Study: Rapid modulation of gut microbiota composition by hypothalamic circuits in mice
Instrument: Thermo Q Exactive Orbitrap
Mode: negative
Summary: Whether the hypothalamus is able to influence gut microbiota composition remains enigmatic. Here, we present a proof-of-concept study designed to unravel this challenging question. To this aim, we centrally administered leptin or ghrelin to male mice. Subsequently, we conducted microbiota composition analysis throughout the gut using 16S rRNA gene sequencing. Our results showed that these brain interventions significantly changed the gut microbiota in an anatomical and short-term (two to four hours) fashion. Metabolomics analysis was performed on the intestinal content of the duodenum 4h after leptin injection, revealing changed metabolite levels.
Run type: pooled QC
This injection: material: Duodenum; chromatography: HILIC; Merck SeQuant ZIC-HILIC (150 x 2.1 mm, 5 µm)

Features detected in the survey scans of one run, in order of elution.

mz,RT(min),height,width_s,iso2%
115.0161,20.57,5.5e4,514,-
62.9854,20.57,3.9e4,109,-
135.9722,20.57,3.7e4,26,-
91.0275,20.62,4.4e5,29,-
166.9254,20.62,4.5e4,64,-
144.9246,20.62,4.3e4,58,-
243.0094,20.62,3.5e4,51,-
191.9471,20.67,4.1e5,51,-
225.9270,20.67,2.0e5,55,-
182.9977,20.67,9.4e4,87,-
321.9043,20.67,9.0e4,29,-
94.0121,20.67,7.7e4,205,-
286.9695,20.67,6.4e4,61,-
178.9499,20.67,6.0e4,39,-
126.8822,20.67,6.0e4,282,-
337.8767,20.67,5.3e4,51,-
304.9140,20.73,1.5e5,32,-
164.9283,20.73,1.5e5,61,-
259.9334,20.73,1.5e5,64,-
122.0260,20.73,1.4e5,543,-
232.9152,20.73,5.1e4,48,-
300.9016,20.73,4.6e4,58,-
249.9050,20.73,4.4e4,32,-
129.0401,20.73,4.4e4,22,-
378.9184,20.73,4.3e4,55,-
187.0983,20.73,3.6e4,26,-
303.0834,20.73,2.1e4,35,-
90.9811,20.78,4.6e5,16,-
208.9360,20.78,2.2e5,74,-
90.9936,20.78,1.5e5,26,-
218.9828,20.78,1.0e5,42,-
181.9184,20.78,9.1e4,32,-
126.9063,20.78,5.5e4,87,-
193.0361,20.78,4.7e4,129,-
188.9726,20.78,4.6e4,22,-
208.9741,20.78,4.1e4,71,-
198.9083,20.78,4.1e4,32,-
210.9323,20.83,8.5e4,48,-
327.9211,20.83,6.7e4,51,-
276.9238,20.83,6.4e4,67,-
219.0149,20.83,2.8e4,29,-
395.9097,20.83,2.6e4,29,-
453.2856,20.89,4.8e4,212,-
394.8916,20.89,4.7e4,48,-
388.8744,20.89,4.2e4,32,-
158.9922,20.89,4.0e4,71,-
181.0377,20.89,3.9e4,35,-
91.0151,20.94,1.4e5,35,-
229.0054,20.99,7.3e4,48,-
118.9053,20.99,6.5e4,90,-
132.0314,20.99,4.2e4,74,-
103.0410,21.05,1.1e5,482,-
113.0257,21.05,5.4e4,74,-
160.8980,21.05,3.1e4,16,-
271.2274,21.05,2.8e4,26,-
246.9877,21.10,5.1e4,122,-
99.0095,21.10,4.8e4,29,-
155.0474,21.10,4.2e4,67,-
163.0412,21.10,3.5e4,93,-
91.0273,21.15,4.7e5,13,-
90.9987,21.15,2.7e5,16,-
139.0049,21.15,5.2e4,99,-
264.9342,21.21,3.6e4,77,-
176.8441,21.21,2.9e4,22,-
115.0413,21.26,7.8e4,215,-
90.9114,21.26,4.4e4,51,-
130.9935,21.26,4.3e4,61,-
403.3063,21.26,3.0e4,55,-
68.9958,21.32,4.4e5,84,-
90.9810,21.32,4.3e5,39,-
127.0161,21.32,1.6e5,923,-
96.0099,21.32,6.4e4,84,-
181.9481,21.32,5.4e4,158,-
375.2753,21.32,4.3e4,80,-
228.9990,21.37,1.8e5,29,-
144.0314,21.37,6.6e4,100,-
209.0670,21.37,4.4e4,13,-
138.8614,21.37,2.6e4,23,-
134.0484,21.42,2.6e5,996,-
229.0058,21.42,7.8e4,32,-
88.9886,21.42,5.6e4,177,-
257.8192,21.42,5.5e4,145,-
228.0646,21.42,3.6e4,48,-
295.2277,21.42,3.6e4,32,-
182.9973,21.48,1.0e5,35,-
91.0362,21.48,4.1e4,26,-
91.0277,21.53,4.8e5,39,-
181.0377,21.58,3.9e4,39,-
138.0320,21.58,3.3e4,32,-
209.9495,21.64,5.4e4,171,-
149.0255,21.64,2.8e4,29,-
101.0255,21.69,6.6e4,199,-
244.9849,21.69,2.6e4,13,-
82.9466,21.74,6.3e4,68,-
115.0050,21.74,4.8e4,103,-
91.0975,21.74,4.1e4,58,-
172.9422,21.74,4.1e4,103,-
126.0210,21.74,3.8e4,29,-
394.8910,21.74,3.8e4,55,-
116.9085,21.80,4.6e4,35,-
